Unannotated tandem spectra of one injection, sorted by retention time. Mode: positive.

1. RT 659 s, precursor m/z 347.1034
117.068 4, 143.086 4, 164.035 4, 177.054 20, 182.019 13, 183.026 3, 187.066 4, 197.045 100, 198.048 9, 203.070 4, 203.146 3, 227.110 4, 232.099 4, 240.085 3, 253.140 5, 271.135 3, 313.175 8, 329.168 4

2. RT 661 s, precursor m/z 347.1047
136.015 4, 145.027 2, 150.071 4, 161.060 4, 163.041 3, 175.098 3, 177.055 22, 182.018 14, 197.044 100, 198.048 5, 269.125 2, 271.112 4, 273.132 3, 301.135 3, 304.085 3, 313.240 3, 329.111 3, 331.201 4

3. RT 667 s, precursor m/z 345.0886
89.044 2, 148.055 2, 149.057 2, 185.041 2, 247.176 4, 257.051 2, 269.047 2, 284.067 35, 285.068 6, 285.226 2, 297.038 2, 300.071 2, 301.070 3, 302.104 2, 303.250 2, 312.062 100, 312.160 5, 313.062 17, 313.159 2, 314.066 3, 315.046 3, 315.109 2, 327.079 2, 329.069 5, 329.970 2, 330.071 92, 331.073 13, 332.077 4, 332.161 2

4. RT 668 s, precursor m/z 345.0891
256.075 2, 269.044 2, 284.067 39, 285.070 5, 287.056 2, 300.061 2, 312.062 100, 313.067 17, 314.073 2, 315.052 4, 329.063 4, 330.072 98, 331.075 18, 332.085 3

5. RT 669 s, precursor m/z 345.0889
149.058 2, 284.068 37, 285.070 7, 301.070 2, 312.062 88, 313.065 15, 314.064 2, 315.048 3, 329.065 3, 330.072 100, 331.077 16, 332.080 3

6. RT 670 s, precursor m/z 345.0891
256.069 1, 284.067 37, 285.068 6, 301.069 3, 312.062 90, 313.065 16, 314.065 2, 315.055 3, 329.068 3, 330.072 100, 330.249 2, 331.078 16, 332.085 3

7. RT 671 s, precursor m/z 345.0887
151.038 2, 284.068 41, 285.071 8, 300.065 2, 301.072 2, 302.075 1, 312.062 90, 313.064 22, 314.063 3, 315.053 4, 329.065 4, 330.074 100, 331.078 17, 332.078 2

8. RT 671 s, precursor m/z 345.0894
256.065 3, 269.043 2, 284.068 44, 285.071 6, 301.069 3, 302.081 1, 312.063 97, 313.068 17, 314.063 2, 315.050 3, 329.059 4, 330.073 100, 331.076 18, 332.078 2

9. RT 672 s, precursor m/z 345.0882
148.058 1, 149.059 2, 181.127 2, 255.096 1, 256.075 2, 284.068 44, 285.074 7, 297.036 3, 312.063 85, 313.067 18, 314.065 4, 315.049 6, 329.068 4, 330.072 100, 331.076 19, 332.082 4, 343.095 2

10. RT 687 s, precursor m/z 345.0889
69.035 8, 91.052 7, 97.066 7, 125.094 17, 135.044 6, 149.060 7, 173.059 6, 183.117 12, 187.077 8, 201.089 6, 225.131 9, 227.105 16, 228.105 7, 254.059 7, 255.069 8, 256.072 8, 283.053 12, 284.069 100, 285.068 22, 287.054 12, 293.150 16, 299.051 58, 300.057 14, 301.069 18, 302.073 7, 311.053 18, 311.163 55, 312.063 47, 312.172 7, 313.074 10, 315.050 72, 316.053 9, 329.064 48, 329.173 28, 330.068 50, 331.071 14

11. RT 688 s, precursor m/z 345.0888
69.033 3, 125.093 8, 183.116 7, 209.132 3, 225.124 7, 227.110 6, 254.065 4, 255.060 10, 256.071 8, 271.058 5, 283.060 5, 284.067 100, 285.073 26, 286.062 4, 287.053 12, 288.052 4, 293.154 5, 295.060 5, 296.076 4, 299.054 61, 300.067 16, 301.067 14, 311.055 15, 311.164 16, 312.064 43, 313.063 9, 314.060 3, 315.049 81, 316.061 12, 317.048 3, 329.065 54, 329.172 7, 330.070 51, 330.178 3, 331.072 6, 332.110 3

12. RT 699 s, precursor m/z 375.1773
314.078 26, 315.081 5, 330.071 4, 331.081 5, 332.085 2, 342.073 36, 343.074 9, 344.078 2, 345.058 5, 346.066 2, 359.075 42, 360.083 100, 361.085 21, 362.089 2

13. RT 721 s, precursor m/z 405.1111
347.074 6, 347.146 4, 357.067 5, 372.079 14, 373.086 6, 375.066 20, 389.086 12, 390.090 23, 390.142 11, 391.096 5, 405.117 100

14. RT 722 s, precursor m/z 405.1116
144.026 2, 179.040 2, 233.050 2, 299.061 1, 329.099 1, 341.080 2, 342.031 2, 343.042 1, 344.046 2, 345.097 2, 347.077 4, 357.068 5, 358.059 2, 359.085 2, 361.096 4, 372.081 9, 373.082 2, 373.150 2, 374.081 2, 375.066 16, 376.072 3, 389.086 8, 390.095 19, 391.097 4, 392.107 2, 398.240 1, 405.117 100

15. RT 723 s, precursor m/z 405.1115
118.038 1, 183.056 1, 233.044 1, 286.236 1, 326.033 1, 329.061 1, 330.084 1, 341.058 1, 343.076 1, 344.088 3, 344.154 1, 347.075 6, 348.084 2, 356.095 1, 357.058 4, 357.108 1, 358.061 1, 359.075 1, 360.078 1, 361.085 1, 372.087 10, 373.088 4, 374.085 1, 375.007 1, 375.072 10, 376.071 5, 389.089 10, 390.093 25, 391.093 5, 392.092 1, 405.117 100

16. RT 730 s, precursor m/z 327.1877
71.049 34, 95.084 35, 142.079 41, 143.075 28, 144.096 25, 155.048 94, 155.081 56, 157.099 28, 165.057 26, 169.062 25, 169.098 54, 171.116 57, 183.078 28, 183.115 100, 197.125 27, 199.129 34, 211.080 27, 211.114 90, 226.227 26, 239.115 43, 245.138 35, 271.144 81, 285.149 41

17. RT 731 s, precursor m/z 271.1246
71.052 6, 101.064 14, 105.070 7, 128.064 10, 130.075 5, 141.072 33, 142.076 59, 143.085 12, 145.070 6, 149.058 11, 149.092 8, 154.080 6, 155.050 100, 156.052 18, 167.088 8, 168.097 19, 169.071 17, 169.099 24, 170.076 17, 170.140 6, 171.079 9, 172.082 8, 178.077 9, 181.107 6, 183.078 11, 183.118 19, 184.117 6, 187.078 7, 193.098 16, 195.124 8, 196.089 6, 197.086 6, 211.109 13, 213.084 6, 239.107 17, 253.120 6

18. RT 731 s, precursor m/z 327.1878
101.058 46, 119.099 15, 129.061 17, 131.084 13, 142.076 17, 142.095 22, 143.083 22, 155.049 91, 155.086 21, 157.110 15, 158.106 14, 160.079 17, 161.100 17, 169.063 28, 169.107 30, 170.075 60, 171.079 17, 181.101 14, 183.113 37, 184.121 16, 195.119 18, 196.115 26, 197.140 14, 201.094 14, 207.113 25, 209.128 15, 211.110 39, 226.140 19, 239.102 43, 245.111 21, 253.131 16, 257.171 35, 271.134 100, 272.137 24, 285.146 23, 295.168 23

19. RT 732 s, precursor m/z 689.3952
271.131 57, 272.134 22, 273.132 8, 317.225 6, 327.194 100, 328.200 24, 455.264 6

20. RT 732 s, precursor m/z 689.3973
271.133 55, 272.139 6, 273.155 5, 281.210 3, 289.141 3, 317.214 5, 327.193 100, 328.201 15, 329.195 3

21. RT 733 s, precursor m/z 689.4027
257.056 5, 271.134 46, 272.137 11, 289.146 5, 317.204 11, 327.194 100, 328.198 34, 336.243 4, 337.237 5, 345.203 5

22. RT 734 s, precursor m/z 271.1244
101.061 11, 115.054 5, 119.047 5, 128.062 16, 129.068 11, 141.072 23, 142.078 63, 143.085 11, 145.065 6, 149.062 9, 154.077 11, 155.050 100, 156.054 11, 157.062 5, 163.073 5, 167.085 7, 168.096 16, 169.063 12, 169.100 28, 170.072 17, 171.077 8, 178.074 6, 181.068 5, 181.117 5, 182.110 5, 183.112 16, 185.096 7, 187.079 11, 188.092 7, 193.100 11, 195.079 4, 195.108 5, 196.083 5, 201.094 6, 211.124 6, 239.104 27

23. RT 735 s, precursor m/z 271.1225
59.052 6, 81.073 9, 105.072 9, 128.063 18, 129.068 8, 141.069 14, 142.076 57, 143.084 21, 149.058 12, 152.057 6, 154.078 10, 155.049 100, 155.084 44, 156.050 20, 156.094 9, 157.097 6, 165.072 8, 166.081 6, 168.091 10, 169.063 12, 169.098 29, 170.074 16, 170.117 8, 171.083 11, 173.059 5, 181.061 5, 183.115 20, 184.120 7, 187.076 13, 193.101 6, 195.115 8, 196.131 7, 211.119 8, 212.105 6, 213.091 6, 239.109 25

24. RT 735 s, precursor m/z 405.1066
215.006 13, 329.095 13, 341.065 11, 344.085 23, 345.080 11, 347.075 19, 357.078 14, 359.071 29, 360.090 11, 364.783 17, 372.084 33, 373.084 17, 375.068 100, 376.062 14, 389.079 41, 390.095 96, 391.095 33

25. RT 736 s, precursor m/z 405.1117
175.013 6, 177.076 6, 272.058 7, 273.087 7, 277.974 8, 288.069 7, 291.162 6, 296.092 7, 301.064 7, 310.006 8, 330.053 7, 341.056 15, 343.039 7, 343.082 8, 343.144 6, 344.107 10, 347.075 40, 357.075 7, 359.069 30, 359.151 15, 360.067 9, 361.081 7, 371.067 9, 372.077 40, 372.147 14, 373.090 14, 375.072 100, 375.275 7, 376.074 33, 388.364 7, 389.080 14, 389.126 9, 390.091 67, 391.092 21, 391.156 7, 392.093 8

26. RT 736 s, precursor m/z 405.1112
259.016 2, 296.089 1, 329.058 2, 341.071 2, 342.068 2, 343.077 1, 344.084 4, 347.072 13, 348.087 3, 357.050 4, 358.051 2, 359.078 8, 360.087 4, 361.101 2, 362.099 2, 372.082 17, 373.086 5, 375.069 34, 375.355 2, 376.072 7, 377.065 2, 389.101 5, 390.092 31, 391.096 6, 392.098 2, 393.354 2, 405.117 100

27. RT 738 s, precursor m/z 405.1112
88.033 7, 316.080 6, 329.065 7, 341.056 11, 343.042 6, 344.080 12, 345.076 11, 346.266 5, 347.076 41, 347.123 9, 348.076 8, 357.067 12, 359.076 18, 360.076 8, 361.087 9, 372.085 44, 373.087 15, 375.071 100, 376.073 26, 376.142 5, 377.067 6, 377.108 7, 389.089 15, 390.097 72, 391.090 22

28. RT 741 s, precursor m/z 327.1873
69.073 21, 101.086 16, 121.111 15, 129.062 16, 141.069 17, 142.086 23, 143.084 25, 144.091 23, 145.102 16, 145.137 17, 149.058 16, 155.049 74, 155.082 34, 157.100 19, 159.126 17, 169.062 57, 169.103 37, 170.070 20, 171.113 17, 179.071 16, 183.073 21, 183.121 23, 193.101 21, 196.123 18, 197.132 23, 211.107 27, 225.141 16, 226.135 21, 239.113 18, 257.175 21, 267.174 18, 271.137 100, 272.134 37, 285.153 25, 286.146 19, 295.173 17

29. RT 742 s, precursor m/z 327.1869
81.066 21, 83.085 27, 101.058 21, 129.068 34, 131.089 16, 155.048 55, 155.077 40, 157.103 30, 158.106 19, 169.063 32, 169.092 36, 170.070 33, 170.101 21, 171.113 29, 175.079 17, 181.105 22, 183.115 61, 185.100 17, 195.122 26, 197.135 21, 199.120 16, 207.118 20, 209.138 20, 211.110 35, 211.145 21, 225.122 26, 226.135 18, 229.123 16, 239.097 26, 245.121 35, 257.150 25, 271.133 100, 272.138 24, 285.147 30, 289.162 21, 295.164 27

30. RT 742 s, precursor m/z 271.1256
104.061 4, 128.061 8, 129.070 8, 141.072 14, 142.075 58, 143.080 11, 145.105 5, 154.075 7, 155.048 100, 156.058 7, 156.090 8, 157.061 5, 157.104 5, 163.141 5, 167.078 5, 168.093 7, 169.072 8, 169.097 13, 170.074 22, 178.073 7, 179.085 7, 183.111 12, 184.121 4, 188.079 5, 193.105 11, 197.093 4, 202.103 5, 213.121 4, 239.106 18, 255.099 4

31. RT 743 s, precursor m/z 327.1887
71.052 16, 81.069 17, 95.082 20, 101.057 25, 141.066 40, 142.080 21, 143.084 52, 155.051 46, 155.087 46, 156.092 25, 157.100 44, 160.124 22, 169.064 42, 169.097 34, 170.073 35, 183.080 35, 183.121 34, 184.122 27, 193.105 19, 195.111 17, 197.098 20, 197.136 20, 198.140 27, 199.120 19, 201.081 20, 211.113 53, 211.165 24, 226.136 19, 227.136 27, 239.107 24, 257.153 23, 271.134 100, 271.228 18, 285.147 18, 295.167 32, 295.213 17

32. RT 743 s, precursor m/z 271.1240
59.050 5, 101.060 9, 102.060 5, 103.054 7, 105.070 5, 127.060 8, 128.060 9, 129.067 7, 141.072 17, 142.075 54, 143.083 25, 149.060 7, 154.079 12, 155.048 100, 155.081 32, 156.054 13, 157.068 5, 168.093 17, 169.070 15, 169.101 21, 170.074 18, 171.080 13, 173.099 5, 174.073 6, 179.081 9, 181.095 5, 183.080 8, 183.114 21, 187.076 12, 194.110 5, 195.083 7, 195.150 8, 196.088 7, 197.095 8, 211.107 14, 239.115 18

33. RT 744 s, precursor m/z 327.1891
69.072 22, 95.084 23, 101.061 16, 105.072 16, 109.104 23, 119.082 35, 142.077 29, 143.084 62, 155.050 45, 155.081 52, 157.101 29, 158.104 16, 167.090 25, 169.068 48, 169.094 59, 170.075 29, 171.077 23, 171.105 17, 183.115 36, 185.127 23, 187.071 19, 197.095 21, 198.139 44, 211.108 44, 221.120 18, 225.126 21, 225.166 29, 226.135 20, 239.111 35, 243.142 23, 253.121 27, 271.074 17, 271.133 100, 272.133 27, 286.144 18, 295.165 22

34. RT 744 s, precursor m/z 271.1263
101.057 11, 128.063 10, 129.069 6, 141.070 17, 142.075 42, 143.084 19, 144.087 10, 149.058 8, 153.066 10, 154.077 13, 155.049 100, 156.050 17, 156.089 8, 157.064 6, 165.069 7, 167.087 6, 168.088 18, 169.061 16, 169.100 15, 170.071 11, 170.099 8, 171.076 4, 183.078 5, 183.117 23, 187.083 6, 193.115 8, 193.164 5, 195.067 11, 195.119 7, 197.094 11, 201.090 5, 214.086 5, 239.111 14

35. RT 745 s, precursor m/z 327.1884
81.076 16, 83.046 18, 95.085 32, 131.080 20, 143.088 34, 155.049 27, 155.083 34, 157.062 21, 157.104 37, 169.066 35, 169.103 35, 170.071 38, 181.104 26, 183.119 66, 184.116 20, 185.133 16, 195.115 28, 197.129 48, 203.105 15, 211.111 30, 211.143 25, 239.105 29, 253.120 24, 267.226 17, 271.135 100, 272.183 21, 281.243 18, 284.127 17, 295.167 29, 296.169 23

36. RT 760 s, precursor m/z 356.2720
81.067 7, 83.082 5, 93.062 3, 95.088 7, 105.070 10, 106.071 3, 107.085 10, 109.102 9, 119.086 26, 122.094 3, 123.087 3, 123.115 3, 133.097 6, 135.117 5, 137.095 3, 145.101 8, 147.113 4, 149.131 3, 159.115 13, 161.139 5, 165.167 6, 175.152 3, 183.070 3, 193.155 11, 211.163 4, 273.225 5, 273.268 3, 298.082 42, 301.068 3, 303.227 4, 304.232 3, 315.080 3, 326.080 100, 329.063 6, 343.080 27, 344.088 85

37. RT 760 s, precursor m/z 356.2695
69.070 4, 81.070 9, 83.085 5, 93.072 11, 95.085 13, 105.069 7, 107.085 6, 109.100 13, 119.085 28, 121.097 6, 123.114 7, 135.115 4, 137.098 10, 145.101 12, 147.114 4, 149.135 6, 153.090 5, 159.117 9, 160.111 6, 161.135 6, 165.159 7, 165.196 4, 173.130 7, 175.147 6, 193.161 10, 211.189 4, 227.135 4, 285.225 4, 298.083 46, 301.232 4, 303.231 5, 315.090 4, 326.077 100, 329.063 6, 343.081 11, 344.091 84

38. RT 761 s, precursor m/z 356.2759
67.052 16, 69.069 6, 81.070 21, 83.087 8, 85.100 9, 95.085 31, 105.069 24, 107.083 15, 109.103 20, 119.086 56, 120.097 8, 121.096 9, 123.115 11, 132.098 6, 133.097 8, 135.116 15, 137.093 18, 145.102 23, 146.098 7, 147.112 8, 157.098 6, 159.116 35, 161.131 10, 165.164 16, 173.131 11, 175.148 7, 179.137 7, 193.161 24, 257.218 9, 298.079 39, 303.232 13, 326.077 100, 329.064 17, 330.062 6, 343.084 20, 344.089 77

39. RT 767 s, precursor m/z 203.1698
65.039 8, 67.055 30, 68.055 6, 69.071 14, 77.038 11, 79.053 20, 81.069 33, 82.075 12, 83.085 8, 91.055 28, 92.056 5, 93.070 33, 94.077 5, 95.086 73, 96.083 4, 105.070 100, 106.076 4, 107.084 41, 108.088 4, 109.101 54, 110.116 8, 111.122 5, 119.085 50, 120.090 11, 121.099 14, 121.131 6, 122.109 4, 123.115 8, 133.101 21, 147.118 36, 160.118 6, 161.130 15, 175.143 6

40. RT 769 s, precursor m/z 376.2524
137.088 16, 208.152 14, 209.128 37, 210.112 20, 218.129 24, 227.110 15, 274.201 14, 275.175 24, 292.203 92, 293.189 90, 293.294 16, 294.184 20, 302.185 100, 303.188 42, 303.242 19, 314.081 15, 358.248 35

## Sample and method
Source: Eremophila tietkensii
Instrument: micrOTOF-Q II
Study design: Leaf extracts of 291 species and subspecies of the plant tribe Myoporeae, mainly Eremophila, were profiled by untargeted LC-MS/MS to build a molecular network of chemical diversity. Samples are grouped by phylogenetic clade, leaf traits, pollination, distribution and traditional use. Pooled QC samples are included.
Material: leaf extract
Phylogenetic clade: h11
Setting: eremean
Title: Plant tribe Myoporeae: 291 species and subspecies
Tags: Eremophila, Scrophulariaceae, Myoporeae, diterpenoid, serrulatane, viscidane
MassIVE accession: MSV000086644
